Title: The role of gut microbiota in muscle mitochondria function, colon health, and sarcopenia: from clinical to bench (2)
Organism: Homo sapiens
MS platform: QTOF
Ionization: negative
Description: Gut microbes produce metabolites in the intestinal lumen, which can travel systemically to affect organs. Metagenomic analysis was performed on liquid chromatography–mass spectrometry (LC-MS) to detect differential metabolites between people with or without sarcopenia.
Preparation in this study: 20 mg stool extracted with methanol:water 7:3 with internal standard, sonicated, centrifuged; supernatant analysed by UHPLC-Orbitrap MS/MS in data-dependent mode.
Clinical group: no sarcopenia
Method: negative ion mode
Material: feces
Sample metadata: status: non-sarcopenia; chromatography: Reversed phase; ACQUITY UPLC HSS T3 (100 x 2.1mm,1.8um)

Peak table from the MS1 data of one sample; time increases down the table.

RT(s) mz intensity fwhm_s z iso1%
51 257.066 6.4e2 2 - -
51 211.027 6.4e2 4 - -
51 335.060 6.4e2 2 - -
51 117.020 6.0e2 2 - -
51 275.087 5.6e2 2 - -
51 93.046 5.5e2 2 - -
51 249.061 5.5e2 2 - -
51 207.051 5.3e2 2 - -
51 170.998 5.1e2 2 - -
51 125.025 5.0e2 3 - -
51 387.058 4.7e2 4 - -
51 293.088 4.5e2 2 - -
51 390.151 4.1e2 2 - -
51 232.082 4.0e2 2 - -
51 219.050 3.9e2 3 - -
51 430.156 3.9e2 3 - -
51 331.059 3.8e2 2 - -
51 281.086 3.7e2 3 - -
51 108.045 3.7e2 2 - -
51 365.067 3.7e2 2 - -
51 955.969 3.2e2 10 - -
51 206.997 1.3e3 3 - -
51 222.992 1.2e3 2 - -
51 277.049 1.0e3 2 - -
51 175.065 9.6e2 3 - -
51 257.037 9.1e2 3 - -
51 159.031 7.7e2 4 - -
51 243.062 7.4e2 3 - -
51 215.057 6.0e2 2 - -
51 292.102 6.0e2 3 - -
51 216.052 5.9e2 2 - -
51 233.067 5.2e2 2 - -
51 321.080 4.7e2 2 - -
51 305.086 4.1e2 2 - -
51 228.097 4.0e2 2 - -
52 148.044 7.5e2 5 - -
52 386.093 6.1e2 2 - -
52 283.078 4.9e2 4 - -
52 197.014 4.0e2 3 - -
52 1036.991 2.3e2 3 - -
52 247.039 1.6e3 3 - -
52 333.076 7.6e2 3 - -
52 234.098 5.3e2 4 - -
52 109.030 3.7e2 3 - -
53 180.067 1.3e3 7 - -
53 228.036 6.1e2 2 - -
53 176.981 1.4e3 3 - -
53 291.989 9.5e2 6 - -
53 301.026 8.9e2 1 - -
53 157.035 8.8e2 2 - -
53 361.989 7.2e2 2 - -
53 283.027 6.3e2 2 - -
53 130.944 5.6e2 15 - -
53 155.046 4.8e2 5 - -
53 171.015 4.0e2 3 - -
53 348.985 4.0e2 2 - -
53 334.970 3.0e2 2 - -
54 206.975 7.4e2 3 - -
54 173.013 7.1e2 3 - -
54 192.958 6.7e2 3 - -
54 267.944 4.1e2 4 - -
54 179.955 3.7e2 3 - -
54 313.027 3.5e2 2 - -
54 162.940 3.4e2 2 - -
54 119.948 5.2e2 5 - -
55 219.978 1.1e3 4 - -
55 169.018 9.7e2 4 - -
55 186.077 9.6e2 3 - -
55 179.014 5.0e2 2 - -
55 201.957 3.7e2 11 - -
55 239.023 8.7e2 3 - -
55 184.063 6.0e2 4 - -
55 221.024 4.2e2 6 - -
55 203.073 4.1e2 4 - -
55 186.041 3.7e2 10 - -
55 222.952 2.9e2 3 - -
56 178.951 8.0e2 5 - -
56 165.913 6.6e2 13 - -
56 103.977 4.2e2 3 - -
56 283.049 3.3e2 4 - -
56 136.040 3.4e2 8 - -
57 209.948 3.5e2 3 - -
57 78.035 1.6e3 5 - -
57 194.928 6.2e2 13 - -
58 351.085 3.1e2 3 - -
58 222.991 2.7e2 4 - -
58 130.088 1.7e3 4 - -
58 164.837 4.2e2 2 - -
58 82.955 2.5e2 3 - -
59 189.060 3.6e2 4 - -
59 122.894 3.2e2 4 - -
59 230.067 2.7e2 4 - -
60 95.062 7.0e2 3 - -
60 152.083 5.4e2 3 - -
60 245.113 4.1e2 4 - -
60 133.051 3.8e2 9 - -
60 232.975 3.6e2 10 - -
60 117.020 3.1e2 4 - -
60 142.051 2.6e2 2 - -
61 177.030 3.6e2 2 - -
61 157.968 2.7e2 5 - -
62 179.014 3.5e2 2 - -
62 294.974 3.7e2 5 - -
63 393.892 3.4e2 12 - -
63 1036.991 2.6e2 8 - -
64 184.071 7.4e2 6 - -
64 178.951 2.9e2 3 - -
64 119.947 2.9e2 3 - -
65 221.845 1.5e3 4 - -
65 93.046 8.7e2 2 - -
65 225.932 3.8e2 12 - -
65 192.958 3.1e2 4 - -
65 255.821 1.5e3 3 - -
65 257.819 1.3e3 3 - -
65 203.104 6.1e2 3 - -
65 137.036 6.0e2 2 - -
65 259.816 4.9e2 2 - -
65 244.094 4.6e2 4 - -
65 173.056 3.8e2 7 - -
65 955.968 3.3e2 3 - -
66 125.874 1.6e3 3 - -
66 177.845 6.9e2 3 - -
66 179.841 6.3e2 2 - -
66 244.129 6.0e2 3 - -
66 187.108 8.8e2 4 - -
66 178.834 8.5e2 1 - -
66 176.837 7.7e2 2 - -
66 363.941 3.1e2 5 - -
67 173.093 5.5e2 3 - -
67 230.114 3.5e2 2 - -
67 148.044 1.5e3 3 - -
67 197.068 1.5e3 2 - -
67 217.119 1.0e3 3 - -
67 142.062 8.5e2 2 - -
67 185.067 7.6e2 2 - -
67 167.021 7.2e2 2 - -
67 304.151 6.9e2 2 - -
67 97.961 6.5e2 6 - -
67 350.118 4.8e2 2 - -
67 241.001 4.5e2 5 - -
67 84.951 4.1e2 2 - -
67 514.891 3.0e2 4 - -
67 983.990 3.0e2 9 - -
68 128.036 1.6e3 3 - -
68 245.114 1.0e3 6 - -
68 82.954 9.7e2 3 - -
68 351.086 7.2e2 2 - -
68 133.051 7.1e2 2 - -
68 170.046 7.0e2 2 - -
68 183.016 6.7e2 2 - -
68 231.135 5.4e2 3 - -
68 323.100 4.6e2 2 - -
68 160.062 4.0e2 2 - -
68 85.030 4.0e2 7 - -
68 209.012 3.9e2 2 - -
68 129.020 3.7e2 9 - -
68 339.092 3.7e2 2 - -
68 163.040 3.6e2 2 - -
68 172.062 3.4e2 3 - -
68 81.954 3.2e2 2 - -
68 222.992 2.4e2 5 - -
68 349.071 1.6e3 2 - -
68 160.044 1.1e3 2 - -
68 234.098 1.0e3 3 - -
68 336.104 6.1e2 2 - -
68 142.051 5.5e2 3 - -
68 238.072 5.0e2 8 - -
68 116.054 3.4e2 2 - -
69 279.038 1.0e3 2 - -
69 243.062 9.9e2 3 - -
69 306.058 9.0e2 2 - -
69 247.039 7.2e2 2 - -
69 260.023 6.8e2 3 - -
69 169.018 6.7e2 2 - -
69 112.041 2.7e2 2 - -
69 239.023 6.2e2 3 - -
70 200.056 8.1e2 6 - -
70 206.997 7.4e2 5 - -
70 201.088 7.1e2 3 - -
70 319.906 4.5e2 3 - -
70 174.078 4.0e2 6 - -
71 321.904 6.1e2 3 - -
71 259.130 4.1e2 6 - -
71 165.042 3.6e2 3 - -
71 283.931 6.1e2 3 - -
71 283.049 5.2e2 10 - -
71 285.928 4.6e2 3 - -
71 299.889 4.2e2 6 - -
72 161.045 1.2e3 7 - -
72 186.077 1.1e3 3 - -
72 263.913 5.0e2 6 - -
72 301.974 3.9e2 2 - -
72 260.002 3.8e2 4 - -
72 113.025 1.4e3 4 - -
72 184.062 4.2e2 7 - -
72 157.968 3.5e2 4 - -
73 294.973 5.1e2 5 - -
73 173.045 3.1e2 4 - -
73 241.082 5.2e2 5 - -
73 187.861 2.7e2 4 - -
